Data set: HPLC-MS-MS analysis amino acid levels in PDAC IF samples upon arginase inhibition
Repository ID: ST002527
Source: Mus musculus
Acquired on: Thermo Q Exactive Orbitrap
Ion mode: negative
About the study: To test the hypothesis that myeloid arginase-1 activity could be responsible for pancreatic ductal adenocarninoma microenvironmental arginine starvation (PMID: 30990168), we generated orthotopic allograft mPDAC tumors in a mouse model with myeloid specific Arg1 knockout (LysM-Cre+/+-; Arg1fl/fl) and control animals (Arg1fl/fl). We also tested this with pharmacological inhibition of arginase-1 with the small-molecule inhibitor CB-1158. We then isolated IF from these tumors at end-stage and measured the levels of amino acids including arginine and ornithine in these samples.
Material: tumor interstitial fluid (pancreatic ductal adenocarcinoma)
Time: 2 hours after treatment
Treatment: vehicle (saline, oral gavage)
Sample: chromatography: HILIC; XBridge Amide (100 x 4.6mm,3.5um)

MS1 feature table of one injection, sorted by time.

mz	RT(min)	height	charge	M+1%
175.0013	8.56	4.3e4	-	-
292.0865	8.56	4.2e4	-	-
205.0717	8.56	3.8e4	-	-
112.9881	8.56	2.9e4	-	-
387.1654	8.58	6.1e5	1	14
72.0092	8.58	3.7e5	-	-
310.0780	8.58	2.0e5	-	-
200.0540	8.58	1.9e5	-	-
264.1013	8.58	1.9e5	-	-
75.0129	8.58	1.9e5	-	-
122.0643	8.58	1.8e5	-	-
131.0462	8.58	1.7e5	-	-
216.0279	8.58	1.5e5	-	-
315.0886	8.58	1.4e5	-	-
89.0560	8.58	1.2e5	-	-
205.0646	8.58	1.2e5	-	-
119.0479	8.58	1.1e5	-	-
256.0857	8.58	1.1e5	-	-
311.0933	8.58	8.9e4	-	-
261.0961	8.58	8.9e4	-	-
345.1436	8.58	8.4e4	-	-
214.0388	8.58	7.1e4	-	-
138.9707	8.58	6.0e4	-	-
253.0498	8.58	5.7e4	-	-
162.0774	8.58	4.2e4	-	-
142.0411	8.58	3.9e4	-	-
321.0494	8.60	5.4e4	-	-
136.0404	8.60	2.9e4	-	-
170.0526	8.63	5.6e5	-	-
375.1542	8.63	4.9e5	1	11
380.1648	8.63	3.2e5	-	-
133.0068	8.63	2.8e5	-	-
164.0387	8.63	2.5e5	-	-
346.1275	8.63	2.3e5	-	-
414.0943	8.63	2.2e5	-	-
398.1202	8.63	2.1e5	-	-
160.0253	8.63	1.4e5	-	-
189.0882	8.63	8.6e4	-	-
141.0227	8.63	6.0e4	-	-
229.0830	8.63	5.7e4	-	-
195.0436	8.63	5.5e4	-	-
302.1012	8.65	6.5e5	1	10
306.0766	8.65	6.0e5	1	14
116.0466	8.65	2.1e5	-	-
133.0049	8.65	1.3e5	-	-
156.0014	8.65	1.2e5	-	-
113.0551	8.65	7.2e4	-	-
299.1014	8.65	6.3e4	-	-
166.0146	8.65	5.6e4	-	-
146.0235	8.65	4.7e4	-	-
60.0198	8.65	4.5e4	-	-
324.0939	8.68	5.8e5	-	-
128.0297	8.68	9.8e4	-	-
441.1053	8.68	8.3e4	-	-
260.0583	8.68	5.7e4	-	-
331.1275	8.70	1.9e5	-	-
133.0718	8.70	1.0e5	-	-
425.1317	8.70	7.5e4	-	-
75.0219	8.70	7.0e4	-	-
132.9013	8.70	5.9e4	-	-
409.1630	8.72	2.4e5	-	-
133.1753	8.72	1.9e5	-	-
146.0251	8.72	1.9e5	-	-
146.0928	8.72	1.9e5	-	-
133.0307	8.72	1.6e5	-	-
146.2311	8.72	1.5e5	-	-
74.0226	8.72	1.0e5	-	-
152.0534	8.72	8.6e4	-	-
146.1121	8.72	7.7e4	-	-
169.8774	8.72	5.7e4	-	-
308.0722	8.72	4.9e4	-	-
172.9467	8.72	4.8e4	-	-
88.9373	8.72	4.5e4	-	-
128.0189	8.72	4.1e4	-	-
128.9801	8.72	3.7e4	-	-
121.0392	8.72	3.2e4	-	-
88.9883	8.72	3.0e4	-	-
157.0058	8.72	2.9e4	-	-
147.0431	8.75	5.3e5	-	-
134.0492	8.75	4.2e5	-	-
402.1653	8.75	3.6e5	-	-
115.0401	8.75	2.0e5	-	-
156.0277	8.75	1.6e5	-	-
293.0989	8.75	1.6e5	-	-
275.0215	8.75	1.6e5	-	-
253.2173	8.75	9.4e4	-	-
321.0950	8.75	9.2e4	-	-
337.0589	8.75	9.1e4	-	-
163.0249	8.75	8.8e4	-	-
325.0975	8.75	7.8e4	-	-
244.0138	8.75	6.9e4	-	-
204.0045	8.75	6.8e4	-	-
267.0720	8.75	5.7e4	-	-
222.0983	8.75	4.9e4	-	-
145.6827	8.75	4.4e4	-	-
90.0307	8.75	4.4e4	-	-
269.2486	8.75	4.1e4	-	-
304.2365	8.75	3.7e4	-	-
239.0341	8.75	3.6e4	-	-
331.0551	8.77	5.8e5	1	14
